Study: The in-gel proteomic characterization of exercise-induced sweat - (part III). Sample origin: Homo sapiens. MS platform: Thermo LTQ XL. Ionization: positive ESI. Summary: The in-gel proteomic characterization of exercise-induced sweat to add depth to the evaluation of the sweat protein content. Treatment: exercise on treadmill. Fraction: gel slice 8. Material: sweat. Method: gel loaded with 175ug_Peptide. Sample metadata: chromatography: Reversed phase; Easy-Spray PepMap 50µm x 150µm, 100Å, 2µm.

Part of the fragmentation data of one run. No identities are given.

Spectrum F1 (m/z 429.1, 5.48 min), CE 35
428.7 ... 15
411.9 ... 12
410.9 ... 96
410.3 ... 12
409.0 ... 7
392.7 ... 18
384.7 ... 6
374.9 ... 23
358.6 ... 7
341.1 ... 100

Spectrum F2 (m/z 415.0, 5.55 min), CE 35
414.8 ... 12
399.1 ... 8
397.8 ... 8
396.9 ... 100
379.0 ... 17
373.8 ... 5
370.9 ... 7
369.0 ... 3
344.8 ... 5
327.0 ... 83

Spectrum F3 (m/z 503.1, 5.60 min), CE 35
502.8 ... 11
484.9 ... 100
482.8 ... 5
466.9 ... 13
458.9 ... 12
456.8 ... 5
415.0 ... 9
409.0 ... 6
408.2 ... 6
281.1 ... 20

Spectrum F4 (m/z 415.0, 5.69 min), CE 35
414.9 ... 15
399.1 ... 8
397.9 ... 10
396.8 ... 96
395.0 ... 10
379.0 ... 9
371.8 ... 5
370.8 ... 8
344.6 ... 9
327.0 ... 100

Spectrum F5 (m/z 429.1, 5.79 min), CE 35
428.8 ... 7
411.8 ... 9
410.8 ... 100
400.8 ... 5
392.9 ... 11
392.2 ... 4
384.8 ... 7
374.8 ... 17
358.8 ... 7
341.0 ... 100

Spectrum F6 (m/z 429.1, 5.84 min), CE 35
411.8 ... 12
410.8 ... 100
408.9 ... 3
392.9 ... 12
387.8 ... 3
384.9 ... 6
382.9 ... 6
374.8 ... 12
358.4 ... 7
341.0 ... 79

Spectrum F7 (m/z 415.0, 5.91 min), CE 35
414.6 ... 20
399.0 ... 3
397.9 ... 7
396.9 ... 100
394.9 ... 4
378.9 ... 5
370.8 ... 5
344.8 ... 4
327.0 ... 79
320.9 ... 3

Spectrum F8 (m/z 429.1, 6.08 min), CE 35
428.8 ... 11
412.9 ... 5
411.7 ... 11
410.8 ... 100
392.8 ... 13
384.9 ... 5
374.9 ... 14
358.5 ... 5
341.1 ... 86
334.9 ... 5

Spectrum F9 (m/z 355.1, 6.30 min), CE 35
355.0 ... 4
339.1 ... 5
336.9 ... 39
284.9 ... 15
267.0 ... 100

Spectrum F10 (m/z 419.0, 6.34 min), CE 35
418.7 ... 11
403.0 ... 7
401.9 ... 5
400.9 ... 100
390.9 ... 6
375.0 ... 3

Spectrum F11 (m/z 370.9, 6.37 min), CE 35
370.8 ... 10
355.0 ... 12
353.7 ... 7
352.9 ... 100
352.1 ... 22
351.0 ... 6
334.8 ... 8
327.0 ... 7
282.9 ... 4
281.9 ... 5

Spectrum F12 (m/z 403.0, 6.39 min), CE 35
402.8 ... 15
387.0 ... 73
385.9 ... 20
384.9 ... 100
384.2 ... 18
382.7 ... 5
374.9 ... 4
366.8 ... 11
359.0 ... 11
358.3 ... 6

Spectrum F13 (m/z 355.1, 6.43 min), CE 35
354.9 ... 7
339.0 ... 5
336.9 ... 36
310.8 ... 4
284.9 ... 13
267.1 ... 100

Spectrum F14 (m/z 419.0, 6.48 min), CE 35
418.6 ... 6
403.1 ... 12
401.9 ... 4
400.9 ... 100
382.9 ... 5
375.0 ... 4

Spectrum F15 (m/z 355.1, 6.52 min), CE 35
354.8 ... 6
339.1 ... 5
336.9 ... 36
284.9 ... 9
267.1 ... 100

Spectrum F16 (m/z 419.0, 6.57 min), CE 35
418.8 ... 7
403.0 ... 16
401.9 ... 5
401.0 ... 100
382.6 ... 4
375.0 ... 3
373.0 ... 5

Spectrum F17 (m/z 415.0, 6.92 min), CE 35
399.1 ... 4
396.9 ... 15
344.7 ... 12
327.1 ... 100

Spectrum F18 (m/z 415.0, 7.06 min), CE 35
399.2 ... 5
397.0 ... 10
396.2 ... 4
344.7 ... 9
327.0 ... 100

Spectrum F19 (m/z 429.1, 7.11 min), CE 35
411.0 ... 9
358.8 ... 10
341.1 ... 100

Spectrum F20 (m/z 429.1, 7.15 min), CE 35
411.1 ... 7
410.3 ... 3
358.5 ... 8
357.7 ... 4
341.0 ... 100

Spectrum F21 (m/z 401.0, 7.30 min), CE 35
386.1 ... 19
385.0 ... 100
382.9 ... 18
382.1 ... 5

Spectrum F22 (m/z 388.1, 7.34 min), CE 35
370.9 ... 9
369.9 ... 28
351.3 ... 5
344.4 ... 5
329.0 ... 6
303.2 ... 6
286.2 ... 5
226.2 ... 48
208.1 ... 100
203.1 ... 25

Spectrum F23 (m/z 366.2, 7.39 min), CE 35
349.1 ... 44
348.1 ... 100
347.5 ... 11
338.1 ... 6
332.1 ... 9
330.4 ... 7
325.4 ... 5
305.0 ... 10
295.2 ... 12
244.2 ... 6

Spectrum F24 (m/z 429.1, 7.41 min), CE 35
411.7 ... 5
410.8 ... 24
392.8 ... 5
372.0 ... 5
370.9 ... 5
358.1 ... 7
348.9 ... 3
341.1 ... 100
318.8 ... 4
273.1 ... 3

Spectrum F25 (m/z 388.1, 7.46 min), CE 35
371.9 ... 7
370.8 ... 20
369.9 ... 100
352.0 ... 15
343.8 ... 7
289.9 ... 15
244.2 ... 10
226.1 ... 43
208.0 ... 32
203.0 ... 14

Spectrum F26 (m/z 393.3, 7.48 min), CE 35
376.0 ... 24
374.9 ... 100
374.3 ... 10
357.0 ... 9
351.8 ... 6
348.9 ... 15
334.9 ... 6
299.0 ... 14
295.1 ... 6
278.9 ... 8

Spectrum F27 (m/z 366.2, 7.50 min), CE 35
366.0 ... 9
349.1 ... 32
347.9 ... 100
334.1 ... 5
329.8 ... 5
324.9 ... 11
285.9 ... 7
271.9 ... 8
252.0 ... 5
204.0 ... 9

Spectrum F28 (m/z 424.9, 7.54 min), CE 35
407.4 ... 4
406.7 ... 48
405.9 ... 7
381.2 ... 11
380.1 ... 5
331.0 ... 22
329.6 ... 7
311.0 ... 9
309.9 ... 5
159.0 ... 100

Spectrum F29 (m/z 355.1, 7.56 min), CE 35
339.1 ... 3
336.9 ... 11
284.9 ... 16
267.0 ... 100

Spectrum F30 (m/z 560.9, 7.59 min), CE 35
542.9 ... 100
542.0 ... 46
516.5 ... 12
514.7 ... 10
467.1 ... 25
466.3 ... 21
447.1 ... 45
446.2 ... 52
424.9 ... 38
423.9 ... 17

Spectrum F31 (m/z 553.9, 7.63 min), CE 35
536.9 ... 24
535.9 ... 100
535.1 ... 38
510.1 ... 16
458.8 ... 15
456.8 ... 14
439.8 ... 62
438.9 ... 24
417.1 ... 15
159.1 ... 23

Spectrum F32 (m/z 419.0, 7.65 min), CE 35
403.1 ... 20
402.1 ... 4
401.0 ... 100
331.0 ... 4
329.9 ... 7
329.2 ... 4
324.9 ... 24
304.7 ... 8
283.1 ... 3

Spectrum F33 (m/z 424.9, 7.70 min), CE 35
424.8 ... 7
406.9 ... 37
406.1 ... 12
404.9 ... 5
381.1 ... 5
380.3 ... 5
330.9 ... 13
330.0 ... 7
310.2 ... 6
158.9 ... 100

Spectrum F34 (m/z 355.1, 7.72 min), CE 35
339.1 ... 6
336.9 ... 10
284.9 ... 14
267.0 ... 100

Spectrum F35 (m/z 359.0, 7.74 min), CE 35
359.1 ... 5
342.0 ... 5
340.9 ... 100
338.7 ... 3
327.1 ... 5
313.3 ... 5
271.1 ... 3
270.1 ... 20
269.1 ... 7
265.0 ... 10

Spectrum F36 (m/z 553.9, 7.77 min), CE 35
536.8 ... 27
536.0 ... 100
535.0 ... 83
533.7 ... 19
509.9 ... 24
509.1 ... 43
459.9 ... 64
440.1 ... 39
438.9 ... 38
159.0 ... 62

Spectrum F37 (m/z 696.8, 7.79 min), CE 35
679.7 ... 8
678.7 ... 8
603.0 ... 4
582.9 ... 9
560.8 ... 100

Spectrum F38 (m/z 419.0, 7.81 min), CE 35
418.9 ... 4
403.0 ... 20
402.0 ... 5
401.0 ... 100
330.2 ... 3
324.9 ... 21
305.1 ... 4
304.5 ... 5

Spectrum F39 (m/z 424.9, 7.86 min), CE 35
424.7 ... 5
406.9 ... 19
406.1 ... 14
380.8 ... 4
379.9 ... 6
344.3 ... 3
330.9 ... 9
287.9 ... 3
158.9 ... 100

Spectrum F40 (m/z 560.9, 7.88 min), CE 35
561.2 ... 20
543.0 ... 99
541.9 ... 97
520.2 ... 18
466.9 ... 44
465.7 ... 20
446.9 ... 50
445.9 ... 29
424.9 ... 100
423.8 ... 31

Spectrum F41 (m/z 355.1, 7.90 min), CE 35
336.9 ... 8
284.8 ... 13
267.0 ... 100

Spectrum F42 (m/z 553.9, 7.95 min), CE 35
553.9 ... 15
536.9 ... 53
535.9 ... 100
535.1 ... 70
459.9 ... 31
458.9 ... 23
439.9 ... 19
438.9 ... 67
417.2 ... 30
158.9 ... 39

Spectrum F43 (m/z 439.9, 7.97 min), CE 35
439.6 ... 15
423.9 ... 33
423.0 ... 100
421.9 ... 85
346.9 ... 11
346.1 ... 13
327.0 ... 17
326.1 ... 7
305.0 ... 11
158.9 ... 99

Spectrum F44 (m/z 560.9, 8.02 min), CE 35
543.0 ... 100
542.2 ... 79
516.9 ... 19
466.9 ... 55
466.2 ... 38
446.8 ... 28
445.6 ... 52
424.9 ... 45
424.2 ... 45
159.0 ... 23

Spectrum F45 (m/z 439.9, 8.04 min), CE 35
439.7 ... 20
423.9 ... 37
423.0 ... 72
421.8 ... 84
397.1 ... 8
347.0 ... 19
327.0 ... 19
325.9 ... 20
304.1 ... 9
158.9 ... 100

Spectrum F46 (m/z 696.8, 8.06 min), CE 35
679.7 ... 6
678.9 ... 12
602.8 ... 5
600.4 ... 3
583.1 ... 7
560.9 ... 100

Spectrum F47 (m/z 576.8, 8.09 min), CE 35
559.8 ... 13
558.8 ... 100
557.9 ... 42
506.1 ... 14
488.4 ... 17
483.0 ... 75
481.8 ... 21
462.9 ... 50
440.8 ... 25
415.3 ... 16

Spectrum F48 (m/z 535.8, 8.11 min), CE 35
521.1 ... 6
519.1 ... 17
518.0 ... 25
516.9 ... 11
441.9 ... 5
440.9 ... 8
439.7 ... 38
421.9 ... 100
421.0 ... 12
399.0 ... 6

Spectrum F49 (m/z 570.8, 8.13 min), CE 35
556.0 ... 50
554.9 ... 89
553.9 ... 46
531.3 ... 21
479.0 ... 65
478.1 ... 30
459.1 ... 32
458.2 ... 44
436.9 ... 100
436.0 ... 33

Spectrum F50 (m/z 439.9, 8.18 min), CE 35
439.7 ... 26
424.0 ... 36
423.0 ... 95
422.0 ... 94
399.7 ... 12
346.9 ... 20
326.9 ... 16
326.0 ... 11
305.1 ... 14
158.9 ... 100

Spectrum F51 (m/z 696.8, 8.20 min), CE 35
679.0 ... 8
678.2 ... 5
602.7 ... 3
600.2 ... 4
583.1 ... 7
582.4 ... 4
560.9 ... 100
559.7 ... 4

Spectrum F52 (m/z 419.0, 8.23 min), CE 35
403.0 ... 28
402.0 ... 8
400.9 ... 100
330.0 ... 6
329.1 ... 7
324.9 ... 25
305.0 ... 5

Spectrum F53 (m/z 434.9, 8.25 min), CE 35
434.9 ... 11
417.9 ... 25
417.0 ... 100
415.8 ... 26
390.1 ... 7
358.8 ... 22
346.2 ... 10
340.9 ... 56
340.2 ... 10
321.3 ... 9

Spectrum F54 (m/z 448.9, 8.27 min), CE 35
448.7 ... 24
432.1 ... 13
431.1 ... 100
430.2 ... 47
416.9 ... 15
372.9 ... 12
355.0 ... 38
334.7 ... 36
281.0 ... 31
159.1 ... 18

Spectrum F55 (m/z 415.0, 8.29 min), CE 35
399.0 ... 5
397.9 ... 6
397.0 ... 24
396.4 ... 6
370.8 ... 4
344.6 ... 6
327.0 ... 100
321.0 ... 7
300.8 ... 6

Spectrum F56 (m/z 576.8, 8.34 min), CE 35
559.8 ... 30
558.9 ... 100
558.0 ... 70
534.8 ... 15
531.9 ... 16
503.1 ... 16
482.9 ... 20
462.9 ... 47
462.0 ... 49
440.7 ... 59

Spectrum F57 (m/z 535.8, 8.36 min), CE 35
520.1 ... 8
519.1 ... 10
517.7 ... 21
516.7 ... 11
494.8 ... 4
441.9 ... 5
439.9 ... 34
439.3 ... 6
421.8 ... 100
399.0 ... 5

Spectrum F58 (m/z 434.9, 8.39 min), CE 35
435.0 ... 7
417.9 ... 9
416.9 ... 100
416.2 ... 38
415.4 ... 12
354.6 ... 7
340.9 ... 43
340.3 ... 17
320.9 ... 8
298.6 ... 7

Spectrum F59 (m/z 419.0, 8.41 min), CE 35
403.0 ... 28
401.9 ... 9
400.9 ... 100
377.9 ... 4
374.9 ... 5
330.0 ... 3
329.0 ... 4
324.9 ... 10
304.8 ... 21

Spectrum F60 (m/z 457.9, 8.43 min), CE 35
441.0 ... 15
440.4 ... 10
439.6 ... 100
413.7 ... 16
362.8 ... 8
343.7 ... 14
342.9 ... 9
325.9 ... 8
301.0 ... 9
159.0 ... 50

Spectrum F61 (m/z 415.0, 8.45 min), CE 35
415.0 ... 4
399.1 ... 6
397.9 ... 10
396.9 ... 36
387.0 ... 5
373.9 ... 4
344.5 ... 11
326.9 ... 100
320.8 ... 6
301.0 ... 17

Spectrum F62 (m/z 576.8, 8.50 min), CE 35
576.5 ... 18
559.0 ... 100
557.9 ... 55
556.4 ... 16
514.7 ... 17
482.9 ... 62
481.9 ... 27
463.1 ... 54
462.0 ... 24
441.0 ... 34

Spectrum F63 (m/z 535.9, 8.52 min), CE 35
520.0 ... 7
519.0 ... 21
517.8 ... 17
516.9 ... 13
447.9 ... 4
442.1 ... 5
441.0 ... 5
439.6 ... 49
421.8 ... 100
418.2 ... 3

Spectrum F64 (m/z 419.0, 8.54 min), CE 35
418.7 ... 6
403.0 ... 24
402.0 ... 8
401.1 ... 100
400.5 ... 31
342.6 ... 4
330.0 ... 4
328.1 ... 3
324.9 ... 20
304.9 ... 25

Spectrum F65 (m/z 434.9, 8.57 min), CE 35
434.5 ... 12
418.2 ... 14
417.0 ... 100
416.3 ... 30
415.3 ... 9
391.2 ... 12
390.2 ... 9
343.9 ... 13
340.9 ... 64
321.0 ... 12

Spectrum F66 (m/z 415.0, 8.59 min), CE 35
399.1 ... 5
397.9 ... 7
397.0 ... 16
344.2 ... 4
327.0 ... 100
321.8 ... 4
300.9 ... 11
278.6 ... 3

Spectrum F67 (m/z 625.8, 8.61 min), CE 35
607.7 ... 100
606.8 ... 50
581.7 ... 17
531.9 ... 16
531.0 ... 30
511.9 ... 44
510.7 ... 25
493.1 ... 19
490.0 ... 34
489.0 ... 40

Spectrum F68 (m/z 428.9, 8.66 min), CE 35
413.1 ... 20
412.3 ... 22
358.9 ... 6
343.1 ... 18
342.1 ... 45
341.0 ... 14
336.9 ... 100
316.9 ... 33
295.0 ... 27
158.9 ... 89

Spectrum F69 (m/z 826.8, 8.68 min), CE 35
809.4 ... 20
808.6 ... 52
768.8 ... 21
732.8 ... 51
712.9 ... 59
712.2 ... 16
694.1 ... 14
691.7 ... 13
691.0 ... 100
689.9 ... 89

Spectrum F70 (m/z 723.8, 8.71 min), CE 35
706.8 ... 27
705.8 ... 72
704.8 ... 11
660.8 ... 10
629.6 ... 33
628.4 ... 12
609.9 ... 100
608.9 ... 53
588.2 ... 18
587.3 ... 20

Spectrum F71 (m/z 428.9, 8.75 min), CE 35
413.5 ... 6
412.7 ... 30
343.1 ... 17
342.1 ... 40
341.2 ... 14
336.9 ... 100
316.9 ... 20
295.0 ... 30
164.9 ... 6
159.0 ... 83

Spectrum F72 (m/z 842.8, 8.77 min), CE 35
825.0 ... 38
824.1 ... 35
745.2 ... 22
728.9 ... 73
727.8 ... 40
706.9 ... 100
705.8 ... 98
614.7 ... 17
560.9 ... 88
559.9 ... 58

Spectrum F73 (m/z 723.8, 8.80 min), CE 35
706.8 ... 100
706.0 ... 36
693.9 ... 17
692.4 ... 33
682.8 ... 23
680.1 ... 17
630.7 ... 66
610.9 ... 58
609.8 ... 65
588.7 ... 62

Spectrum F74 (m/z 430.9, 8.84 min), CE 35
413.0 ... 22
412.0 ... 8
343.1 ... 10
342.1 ... 29
341.1 ... 12
336.8 ... 42
334.9 ... 5
316.9 ... 15
294.9 ... 20
159.0 ... 100

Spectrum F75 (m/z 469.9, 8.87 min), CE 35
453.2 ... 32
452.5 ... 100
435.0 ... 12
429.9 ... 9
427.0 ... 8
381.6 ... 8
376.9 ... 39
357.1 ... 22
335.0 ... 22
333.8 ... 9

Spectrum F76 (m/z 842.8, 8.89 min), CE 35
824.8 ... 92
824.2 ... 73
782.2 ... 33
748.9 ... 46
747.8 ... 39
728.8 ... 79
728.1 ... 68
706.7 ... 100
705.8 ... 47
560.8 ... 68

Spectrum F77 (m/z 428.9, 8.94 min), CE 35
413.9 ... 6
412.7 ... 22
359.9 ... 5
343.1 ... 25
342.0 ... 39
341.0 ... 15
336.9 ... 44
316.9 ... 23
294.9 ... 14
158.9 ... 100

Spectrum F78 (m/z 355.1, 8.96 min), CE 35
339.1 ... 3
337.0 ... 5
285.0 ... 12
267.0 ... 100

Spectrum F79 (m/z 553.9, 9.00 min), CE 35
553.8 ... 22
536.0 ... 100
535.2 ... 100
509.1 ... 22
465.8 ... 28
459.9 ... 91
439.9 ... 67
438.9 ... 95
417.2 ... 25
159.0 ... 69

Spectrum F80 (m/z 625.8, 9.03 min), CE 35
616.0 ... 19
608.9 ... 19
608.1 ... 33
607.2 ... 100
606.2 ... 24
536.8 ... 21
530.7 ... 23
512.0 ... 36
510.8 ... 82
488.9 ... 55

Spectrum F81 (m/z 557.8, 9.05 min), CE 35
540.8 ... 25
539.8 ... 91
539.0 ... 57
463.7 ... 15
462.7 ... 46
443.8 ... 50
442.8 ... 28
439.9 ... 26
429.2 ... 12
421.8 ... 100

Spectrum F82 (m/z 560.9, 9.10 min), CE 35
543.9 ... 11
542.9 ... 100
542.0 ... 31
540.7 ... 10
466.8 ... 91
447.0 ... 37
445.8 ... 26
425.0 ... 39
423.8 ... 21
309.1 ... 10

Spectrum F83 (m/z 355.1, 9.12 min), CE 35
339.1 ... 4
336.8 ... 5
285.0 ... 12
267.0 ... 100

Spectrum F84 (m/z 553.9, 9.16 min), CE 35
537.0 ... 31
535.8 ... 100
535.0 ... 54
517.1 ... 26
458.8 ... 39
440.1 ... 73
438.9 ... 25
417.9 ... 50
416.9 ... 35
159.0 ... 67

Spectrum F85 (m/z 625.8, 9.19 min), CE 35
607.8 ... 100
606.7 ... 38
590.1 ... 13
580.8 ... 14
531.8 ... 30
531.1 ... 18
512.0 ... 22
510.8 ... 20
489.9 ... 11
488.9 ... 14

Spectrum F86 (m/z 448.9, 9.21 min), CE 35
448.7 ... 43
431.1 ... 99
430.2 ... 100
416.5 ... 23
355.0 ... 64
354.2 ... 59
334.9 ... 70
312.9 ... 53
280.8 ... 30
159.0 ... 40

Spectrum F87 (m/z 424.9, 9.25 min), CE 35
424.5 ... 4
407.9 ... 5
406.8 ... 35
389.2 ... 3
331.0 ... 10
310.2 ... 4
159.0 ... 100

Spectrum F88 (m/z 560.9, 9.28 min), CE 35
560.7 ... 23
543.8 ... 40
542.8 ... 100
541.9 ... 50
466.9 ... 82
464.6 ... 21
447.2 ... 26
446.6 ... 27
425.0 ... 42
159.0 ... 19

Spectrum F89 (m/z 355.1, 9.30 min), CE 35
339.2 ... 4
336.9 ... 4
285.0 ... 10
267.0 ... 100

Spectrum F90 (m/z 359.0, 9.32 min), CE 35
358.7 ... 13
342.1 ... 9
340.9 ... 100
339.0 ... 5
330.8 ... 4
327.0 ... 9
270.2 ... 15
269.0 ... 5
268.0 ... 4
264.9 ... 10

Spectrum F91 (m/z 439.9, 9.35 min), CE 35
439.8 ... 12
423.9 ... 40
422.9 ... 68
421.9 ... 83
399.9 ... 13
347.0 ... 18
327.0 ... 9
326.0 ... 8
305.1 ... 9
159.0 ... 100

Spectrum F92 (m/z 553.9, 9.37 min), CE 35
536.0 ... 100
535.1 ... 58
511.0 ... 19
469.0 ... 20
459.9 ... 33
440.0 ... 39
438.9 ... 26
417.9 ... 25
416.9 ... 18
159.0 ... 34

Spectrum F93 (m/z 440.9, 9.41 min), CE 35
440.7 ... 11
423.8 ... 100
423.0 ... 77
421.8 ... 93
396.5 ... 8
355.9 ... 8
347.0 ... 15
327.0 ... 11
325.9 ... 8
159.0 ... 67

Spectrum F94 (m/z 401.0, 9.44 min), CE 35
386.1 ... 26
384.9 ... 100
383.9 ... 8
382.8 ... 28
382.1 ... 5
306.9 ... 6
286.8 ... 4

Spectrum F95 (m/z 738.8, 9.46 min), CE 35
721.8 ... 48
720.8 ... 81
719.9 ... 100
708.1 ... 34
698.6 ... 48
644.7 ... 74
624.7 ... 81
623.6 ... 66
602.7 ... 42
601.6 ... 45

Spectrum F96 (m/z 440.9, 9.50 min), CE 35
424.0 ... 48
423.0 ... 73
421.9 ... 62
365.0 ... 6
361.0 ... 10
347.0 ... 14
327.0 ... 13
325.9 ... 13
304.8 ... 9
158.9 ... 100

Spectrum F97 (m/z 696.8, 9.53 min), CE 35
679.8 ... 4
678.8 ... 20
677.9 ... 4
602.8 ... 5
582.9 ... 15
560.9 ... 100

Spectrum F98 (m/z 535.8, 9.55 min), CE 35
521.1 ... 7
520.0 ... 6
519.0 ... 23
517.9 ... 23
516.8 ... 12
455.8 ... 6
439.9 ... 24
439.3 ... 15
421.9 ... 100
420.8 ... 11

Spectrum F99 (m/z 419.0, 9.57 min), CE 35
403.1 ... 32
401.0 ... 100
400.4 ... 20
331.2 ... 5
330.2 ... 5
329.1 ... 10
324.9 ... 25
304.8 ... 35

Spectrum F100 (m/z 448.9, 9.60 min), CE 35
448.8 ... 9
431.9 ... 44
430.8 ... 100
403.9 ... 15
359.1 ... 10
354.9 ... 29
352.9 ... 10
335.0 ... 37
281.0 ... 15
159.0 ... 10
